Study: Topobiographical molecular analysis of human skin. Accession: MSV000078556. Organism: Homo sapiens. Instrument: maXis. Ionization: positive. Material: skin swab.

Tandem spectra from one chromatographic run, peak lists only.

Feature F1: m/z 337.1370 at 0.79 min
       mass/charge relative abundance
-------------------------------------
            98.973                 26
           129.101                 26
           142.090                 23
           149.132                 33
           161.004                 29
           167.065                 24
           175.120                 25
           176.104                 24
           183.042                 28
           193.059                 24
           201.899                 28
           212.955                 24
           216.147                 24
           226.155                100
           228.091                 26
           233.082                 29
           249.172                 20
           255.149                 23
           256.984                 24
           261.119                 23
           272.172                 92
           281.026                 25
           290.921                 25
           319.672                 28
           331.200                 26
           335.199                 28

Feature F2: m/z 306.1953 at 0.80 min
       mass/charge relative abundance
-------------------------------------
           102.053                 12
           108.075                  5
           117.006                  5
           122.166                  4
           127.040                  6
           129.067                  8
           132.103                 30
           147.076                 62
           148.079                 11
           157.062                  7
           158.065                  8
           162.991                  4
           173.127                  7
           175.071                100
           176.074                  5
           183.106                 13
           187.146                  4
           193.079                  5
           201.122                  9
           206.031                  5
           207.105                  5
           218.992                  5
           219.133                 76
           220.135                  5
           225.131                  5
           227.896                  5
           229.115                  8
           236.075                  5
           242.163                  5
           258.148                  9
           259.144                  5
           261.048                  5
           270.146                 11
           271.050                  5
           288.153                 22
           289.152                  5

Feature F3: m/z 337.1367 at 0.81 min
       mass/charge relative abundance
-------------------------------------
            99.961                 30
           105.033                 44
           105.070                 33
           110.066                 35
           137.882                 32
           156.073                 30
           158.980                 35
           195.102                 43
           209.099                 33
           219.089                 40
           220.040                 40
           226.154                 32
           233.139                 37
           249.166                100
           271.014                 35
           272.170                 57
           299.176                 30
           331.678                 33

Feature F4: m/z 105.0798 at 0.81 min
       mass/charge relative abundance
-------------------------------------
           103.053                100

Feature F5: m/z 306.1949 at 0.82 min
       mass/charge relative abundance
-------------------------------------
            91.043                  5
           110.077                  5
           111.074                  6
           113.057                  5
           118.041                  5
           129.065                  6
           131.076                  5
           132.103                 29
           133.066                  5
           133.102                  7
           143.118                  5
           147.076                 77
           147.121                  5
           148.077                 16
           150.071                  5
           163.039                  8
           173.130                 13
           173.172                  5
           175.072                100
           177.095                  6
           184.123                  5
           191.094                  7
           195.095                  6
           199.031                  5
           201.120                  9
           203.113                  5
           219.134                 73
           220.137                 20
           222.976                  5
           229.116                 15
           240.134                  5
           242.082                  5
           244.160                  5
           288.152                 22
           290.161                  6
           303.189                  5

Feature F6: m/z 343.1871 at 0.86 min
       mass/charge relative abundance
-------------------------------------
            99.082                  5
           105.032                 52
           106.038                  5
           112.006                  7
           151.078                  5
           160.989                  7
           163.075                100
           164.076                 11
           184.025                  6
           186.046                  6
           187.102                  6
           211.090                  5
           226.155                  6
           230.119                  6
           231.113                  5
           244.132                  8
           249.159                  7
           251.165                  6
           269.105                  5
           285.923                  5
           298.093                  5
           323.194                  5
           325.117                  6
           328.185                  6
           341.277                  5

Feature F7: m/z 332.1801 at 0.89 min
       mass/charge relative abundance
-------------------------------------
           105.032                 27
           149.059                100
           150.062                 14
           217.086                  4

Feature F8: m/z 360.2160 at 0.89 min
       mass/charge relative abundance
-------------------------------------
            86.097                  4
            99.048                  5
           105.034                 44
           106.036                  8
           112.021                  5
           123.062                  5
           134.061                  5
           150.846                  6
           155.105                  4
           163.076                100
           164.081                 11
           165.085                  5
           179.005                  5
           204.112                  4
           205.084                  7
           210.115                  4
           214.842                  5
           216.106                  5
           247.233                  4
           258.168                  5
           266.006                  5
           271.095                  4
           290.138                  7
           296.099                  8
           313.199                  4
           315.170                  5
           328.661                  4
           358.195                  6

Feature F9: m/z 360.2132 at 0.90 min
       mass/charge relative abundance
-------------------------------------
           105.033                 43
           106.035                  5
           113.069                  5
           117.030                  6
           147.043                  4
           162.907                  5
           163.075                100
           164.077                 22
           176.056                  4
           181.049                  5
           203.070                  5
           219.059                  4
           228.091                  4
           239.091                  5
           250.088                  9
           261.103                  8
           264.866                  6
           280.133                  4
           282.077                  5
           299.052                  4
           303.113                  4
           335.087                  4
           341.126                  4
           350.176                  5

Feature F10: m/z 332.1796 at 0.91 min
       mass/charge relative abundance
-------------------------------------
           105.033                 31
           106.035                  7
           149.059                100
           150.063                 12

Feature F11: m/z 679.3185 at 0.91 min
       mass/charge relative abundance
-------------------------------------
           112.989                  5
           161.062                  5
           205.042                  5
           282.107                  4
           319.875                  7
           337.105                 51
           338.105                 12
           339.099                  6
           339.220                  5
           365.136                100
           365.193                  5
           366.076                  4
           366.141                 18
           367.144                  9
           370.059                  5
           371.065                  5
           395.121                  5
           424.033                  5
           478.473                  5
           495.010                  5

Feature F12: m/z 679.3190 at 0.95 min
       mass/charge relative abundance
-------------------------------------
           158.093                  7
           163.069                  6
           165.081                  6
           191.878                  7
           212.879                  6
           231.185                  7
           240.223                  6
           244.999                  6
           274.122                  6
           335.975                  7
           337.104                 54
           338.105                 14
           339.106                  6
           365.134                100
           366.139                 32
           367.146                  6
           368.133                  6
           372.035                  7
           412.149                  7
           413.260                  5
           427.138                  6
           449.469                  6
           488.577                  7
           495.940                  5
           501.842                  7
           510.210                  5
           519.187                  6
           527.611                  7
           642.110                  5

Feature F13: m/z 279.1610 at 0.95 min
       mass/charge relative abundance
-------------------------------------
            91.051                 13
            91.069                  8
           107.048                  8
           108.052                 10
           112.993                  8
           114.057                  8
           116.012                  8
           116.070                 87
           117.072                  8
           122.029                  8
           123.044                  9
           136.074                100
           137.079                 20
           138.064                  9
           149.023                 44
           150.026                  8
           161.133                  8
           163.080                  8
           169.055                  8
           173.076                  8
           174.106                  8
           176.096                  8
           203.070                  8
           207.102                 11
           219.055                 16
           220.058                  8
           222.068                  8
           233.039                  9
           234.113                 13
           235.018                 10
           261.145                 10
           261.231                  8
           262.114                 15
           264.245                  8
           271.076                  8
           277.129                 10

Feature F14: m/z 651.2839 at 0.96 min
       mass/charge relative abundance
-------------------------------------
           150.073                  6
           160.997                  5
           197.013                  4
           204.080                  5
           306.978                  5
           310.037                  5
           337.104                100
           338.108                 26
           339.111                 15
           366.129                  5
           485.054                  4
           499.551                  4
           594.686                  5

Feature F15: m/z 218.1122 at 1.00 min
       mass/charge relative abundance
-------------------------------------
            93.053                 34
            95.064                 34
           103.064                 27
           105.033                 28
           118.064                 34
           120.065                 20
           121.089                 28
           131.071                 30
           132.065                 26
           143.109                 28
           145.075                 85
           146.078                 47
           147.096                 31
           157.064                 26
           157.993                 41
           158.071                 32
           163.049                 31
           164.079                 28
           171.056                 36
           172.089                100
           173.093                 31
           174.102                 89
           189.038                 30
           191.004                 26
           191.082                 34
           192.151                 30
           201.126                 31
           207.049                 41
           208.863                 28
           209.067                 27

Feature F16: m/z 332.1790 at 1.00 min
       mass/charge relative abundance
-------------------------------------
           105.033                 31
           106.036                  5
           149.059                100
           150.062                 18
           157.081                 13
           169.047                  5
           268.151                  5
           314.170                  7

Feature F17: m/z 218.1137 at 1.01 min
       mass/charge relative abundance
-------------------------------------
            94.057                 11
            94.940                 13
            95.059                 11
           105.058                 23
           106.067                 11
           113.961                 14
           114.987                 11
           117.000                 12
           117.060                 11
           120.078                 12
           130.062                 21
           131.062                 11
           132.071                 18
           143.069                 12
           144.062                 13
           145.075                100
           146.082                 19
           153.091                 11
           153.133                 12
           157.025                 13
           157.070                 16
           158.067                 17
           159.084                 14
           160.991                 13
           162.076                 13
           163.080                 11
           171.028                 16
           172.086                 33
           173.049                 20
           174.103                 59
           175.107                 12
           185.055                 12
           185.080                 23
           199.138                 14
           202.045                 13
           207.036                 12

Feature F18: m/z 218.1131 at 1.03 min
       mass/charge relative abundance
-------------------------------------
            93.047                 20
            93.065                 23
            97.060                 20
           103.052                 21
           104.047                 18
           105.034                 17
           106.035                 24
           107.087                 17
           118.064                 29
           120.047                 21
           131.057                 17
           141.093                 16
           144.064                 25
           145.075                100
           146.083                 22
           147.095                 23
           151.026                 19
           158.070                 43
           160.989                 19
           163.143                 20
           167.065                 22
           171.960                 22
           172.089                 47
           173.045                 20
           174.101                 35
           175.066                 17
           176.073                 19
           182.124                 23
           183.103                 15
           183.150                 20
           187.032                 18
           188.009                 22
           195.048                 17
           195.098                 18
           198.019                 27
           209.070                 18

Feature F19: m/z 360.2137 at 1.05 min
       mass/charge relative abundance
-------------------------------------
            77.048                  5
           105.033                 40
           106.034                  4
           110.075                  5
           163.076                100
           164.079                 11
           177.071                  4
           191.094                  5
           194.077                  5
           231.092                  4
           233.987                  5
           251.087                  4
           258.101                  4
           265.202                  5
           275.111                  4
           280.157                  5
           285.110                  4
           293.102                  5
           297.171                  5
           317.160                  4

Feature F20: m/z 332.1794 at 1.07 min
       mass/charge relative abundance
-------------------------------------
           105.034                 37
           106.035                  4
           123.119                  4
           144.920                  4
           149.059                100
           150.061                 12
           159.110                  4
           237.915                  4
           257.086                  4
           268.165                  6
           305.145                  4
           314.173                  5

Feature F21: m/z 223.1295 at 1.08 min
       mass/charge relative abundance
-------------------------------------
           101.949                  5
           103.054                 16
           104.055                  6
           105.031                 16
           107.085                  5
           111.011                  5
           114.057                  5
           120.081                 85
           121.082                 16
           121.108                  7
           129.055                  6
           131.044                  5
           132.081                  5
           135.090                  5
           139.094                  7
           149.063                  6
           166.086                100
           167.087                 15
           168.098                 11
           177.101                 40
           179.008                  4
           180.026                  6
           181.119                  5
           181.933                  5
           183.085                  5
           186.122                  4
           187.110                  7
           191.028                  6
           193.067                  4
           199.061                  5
           203.019                  5
           205.097                 10
           206.080                  9
           207.054                  6
           207.102                  5
           207.137                  9

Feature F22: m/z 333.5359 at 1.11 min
       mass/charge relative abundance
-------------------------------------
           105.034                 21
           113.110                  4
           129.104                  7
           136.078                  5
           140.858                  5
           149.059                100
           150.063                 17
           152.065                  5
           171.075                  4
           181.057                  4
           200.104                  4
           206.054                  5
           219.118                  4
           225.131                  4
           234.069                  5
           237.124                  5
           242.036                  4
           267.071                  6
           273.060                  4
           278.230                  4
           280.789                  5
           288.181                  5
           289.076                  5
           293.186                  4
           315.124                 12
           316.126                  6
           320.031                  5
           328.164                  6

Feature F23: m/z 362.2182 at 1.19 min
       mass/charge relative abundance
-------------------------------------
           105.034                 67
           106.038                 13
           110.075                 14
           114.061                 16
           118.063                 14
           125.841                 15
           143.185                 14
           160.987                 16
           163.076                100
           164.078                 44
           165.079                 21
           173.057                 15
           182.851                 14
           185.163                 14
           188.066                 12
           189.121                 12
           204.945                 20
           205.101                 12
           209.067                 15
           209.087                 16
           232.074                 14
           232.821                 15
           234.148                 13
           243.132                 12
           250.089                 14
           257.105                 14
           273.136                 16
           288.147                 12
           301.174                 17
           328.125                 10
           345.156                 23
           346.158                 14
           360.218                 12

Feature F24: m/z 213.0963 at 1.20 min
       mass/charge relative abundance
-------------------------------------
            99.042                 12
           105.033                 29
           106.037                  8
           107.046                  9
           120.045                 10
           121.041                  9
           124.054                  8
           125.059                100
           135.045                 52
           135.080                  9
           136.050                 15
           137.060                  8
           140.050                  9
           141.026                 10
           142.100                  9
           144.016                  9
           148.969                  9
           149.058                 67
           150.065                 11
           151.040                 75
           151.077                  8
           152.040                 17
           153.054                 18
           154.121                 10
           165.054                 43
           166.056                 22
           167.070                 32
           168.071                 10
           169.021                 13
           171.994                  8
           177.054                 33
           178.057                 10
           194.055                  8
           195.063                 37
           195.100                 12
           196.065                 16

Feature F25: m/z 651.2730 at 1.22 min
       mass/charge relative abundance
-------------------------------------
            93.070                  5
           120.078                  5
           197.083                  5
           220.023                  5
           233.033                  4
           260.021                  4
           290.982                  4
           303.185                  8
           331.870                  5
           337.105                100
           338.105                 20
           339.103                 11
           341.152                  5
           345.988                  5
           365.139                  8
           392.048                  4
           467.082                  4
           510.045                  4
           523.136                  6
           551.091                  4
           591.249                  5
           606.292                  5

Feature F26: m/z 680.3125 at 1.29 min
       mass/charge relative abundance
-------------------------------------
           151.022                  5
           161.027                  8
           222.068                  6
           256.971                  8
           268.936                  7
           289.998                  5
           292.959                  7
           293.136                  6
           337.105                 69
           338.111                 13
           339.110                 11
           339.194                  8
           359.343                  6
           365.080                  6
           365.134                100
           366.141                 20
           367.140                 11
           369.160                  6
           451.727                  5
           531.038                  6
           578.539                  6
           588.660                  7
           651.551                  6

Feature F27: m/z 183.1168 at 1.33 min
       mass/charge relative abundance
-------------------------------------
            97.968                 44
           105.031                 25
           110.095                 22
           116.972                 21
           123.077                 30
           124.050                 18
           125.057                 42
           129.051                 20
           135.085                 19
           141.052                 18
           141.957                100
           143.962                 20
           143.995                 21
           152.046                 26
           155.065                 22
           159.968                 40
           161.056                 26
           164.033                 25
           165.091                 34
           166.046                 18
           170.054                 23
           181.082                 14

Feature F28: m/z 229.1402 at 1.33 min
       mass/charge relative abundance
-------------------------------------
            94.962                  7
            99.082                  7
           105.033                 19
           115.078                  7
           115.095                 10
           116.069                 13
           118.087                 42
           119.089                  6
           123.081                  6
           128.942                  7
           141.054                  7
           141.958                 11
           143.104                  6
           145.931                  7
           148.903                  6
           149.060                 10
           149.134                  7
           151.037                  6
           151.112                  6
           162.973                  8
           167.139                  7
           171.038                  7
           178.999                  7
           183.112                100
           184.116                 24
           186.957                  4
           195.101                  7
           202.091                  9
           204.968                  6
           209.154                  7
           211.114                  6
           216.047                  9
           219.012                  6
           227.087                  6
           227.179                  6

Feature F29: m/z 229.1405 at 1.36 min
       mass/charge relative abundance
-------------------------------------
           118.086                 43
           138.089                  5
           149.061                  8
           155.115                  6
           183.113                100
           184.117                 14
           211.109                  5

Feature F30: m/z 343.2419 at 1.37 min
       mass/charge relative abundance
-------------------------------------
           105.033                 12
           163.075                 30
           180.090                  4
           183.099                100
           184.101                  9

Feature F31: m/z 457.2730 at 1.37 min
       mass/charge relative abundance
-------------------------------------
           105.031                  5
           110.070                  5
           118.084                  6
           141.115                  7
           155.113                  5
           160.990                  5
           175.019                  5
           183.110                 12
           212.112                  5
           223.963                  6
           227.084                  4
           229.119                100
           230.121                 19
           264.151                  7
           294.032                  6
           295.049                  6
           295.161                  6
           297.038                  5
           299.096                  5
           314.080                  5
           318.000                  5
           347.076                  5
           375.194                  8
           393.372                  5
           439.205                  5
           455.188                  8

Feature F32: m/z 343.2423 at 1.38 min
       mass/charge relative abundance
-------------------------------------
           105.034                 11
           106.037                  5
           163.075                 30
           164.079                  6
           183.099                100
           184.101                 12

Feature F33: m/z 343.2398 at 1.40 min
       mass/charge relative abundance
-------------------------------------
           105.033                 27
           106.038                  4
           163.075                 53
           164.078                  5
           167.114                  5
           181.089                  4
           183.099                100
           184.102                 15
           256.080                  4

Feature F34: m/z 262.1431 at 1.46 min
       mass/charge relative abundance
-------------------------------------
           105.072                  7
           108.085                  6
           115.052                 11
           117.058                  8
           127.003                  6
           130.067                 14
           132.080                 30
           133.105                  7
           143.070                 11
           143.106                 19
           144.081                 37
           145.081                  8
           150.061                  7
           159.091                 51
           160.096                  7
           167.079                 12
           169.982                  7
           170.061                  9
           178.054                  6
           180.095                  7
           191.067                  6
           196.029                  8
           197.027                  7
           199.043                  6
           199.115                  6
           207.068                  6
           207.142                 11
           215.028                  6
           217.013                  7
           228.064                  6
           244.035                  8
           244.060                  6
           245.093                100
           245.145                  8
           246.093                  9
           247.248                  6

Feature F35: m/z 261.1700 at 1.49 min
       mass/charge relative abundance
-------------------------------------
           109.096                  5
           110.072                  5
           117.058                  5
           130.049                  9
           132.081                  5
           132.102                100
           133.104                  8
           140.905                  5
           141.087                  5
           142.051                  8
           144.079                  9
           150.060                 11
           151.068                  5
           159.050                  6
           159.084                  6
           160.080                  6
           161.095                  5
           162.960                  5
           167.093                  5
           170.062                  6
           181.057                  5
           197.136                  5
           198.110                 46
           199.115                  7
           212.955                  5
           215.142                  8
           231.110                  6
           239.125                  5
           243.031                  9
           243.135                  8
           243.235                  5
           244.116                 43
           245.097                 13
           246.089                  7
           246.127                  5
           247.098                  6

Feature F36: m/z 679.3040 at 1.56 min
       mass/charge relative abundance
-------------------------------------
           163.075                  7
           174.966                  6
           185.052                  7
           199.061                  7
           232.945                  8
           276.124                  7
           279.079                  9
           320.163                  7
           325.210                  7
           335.167                  7
           335.225                  6
           336.140                  7
           337.106                 45
           338.109                 16
           339.121                  7
           365.135                100
           366.138                 30
           367.138                 10
           368.137                  9
           420.661                 10
           450.127                  6
           507.058                  7

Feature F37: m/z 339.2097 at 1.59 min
       mass/charge relative abundance
-------------------------------------
           117.053                  4
           121.038                  5
           163.075                  5
           164.995                  5
           181.082                 54
           181.108                  5
           182.087                 13
           183.100                  7
           195.050                  5
           208.094                  6
           215.139                  5
           218.874                  5
           227.143                  4
           230.155                  4
           236.087                  5
           241.007                  5
           257.080                  6
           313.214                  6
           319.175                  5
           321.108                  8
           321.227                  5
           331.222                  6
           337.104                100
           337.161                  9
           337.230                  5

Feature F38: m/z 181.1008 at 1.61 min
       mass/charge relative abundance
-------------------------------------
            77.034                 18
            97.968                100
            99.045                 20
           109.069                 17
           113.960                 14
           123.042                 29
           133.025                 16
           133.107                 24
           137.098                 25
           137.966                 23
           140.043                 25
           140.964                 18
           141.092                 18
           141.958                 76
           142.052                 19
           143.996                 19
           145.927                 16
           147.043                 49
           151.090                 29
           153.054                 21
           153.091                 16
           154.087                 16
           155.073                 18
           156.067                 18
           156.137                 16
           159.971                 28
           161.058                 35
           162.061                 20
           162.088                 18
           163.108                 16
           165.090                 18
           165.110                 16
           175.029                 17
           178.084                 17
           179.068                 13

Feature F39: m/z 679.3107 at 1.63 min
       mass/charge relative abundance
-------------------------------------
            98.971                  6
           166.090                  7
           206.814                  7
           208.062                  7
           209.021                  7
           215.058                  8
           232.918                  8
           243.108                  8
           302.922                  7
           325.095                  6
           337.106                 65
           338.106                  5
           365.136                100
           366.143                 25
           398.916                  7
           399.238                  7
           422.912                  6
           517.110                  7
           521.069                  6
           588.520                  7
           617.150                  7

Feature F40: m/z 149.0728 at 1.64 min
       mass/charge relative abundance
-------------------------------------
            88.012                 19
            90.025                 22
            97.991                 16
           105.033                100
           106.035                 27
           111.040                 19
           113.959                 16
           117.038                 45
           122.027                 23
           126.044                 20
           130.064                 21
           131.080                 15
           131.979                 15
           132.003                 26
           138.052                 20
           139.007                 19
           139.059                 25
           141.091                 28
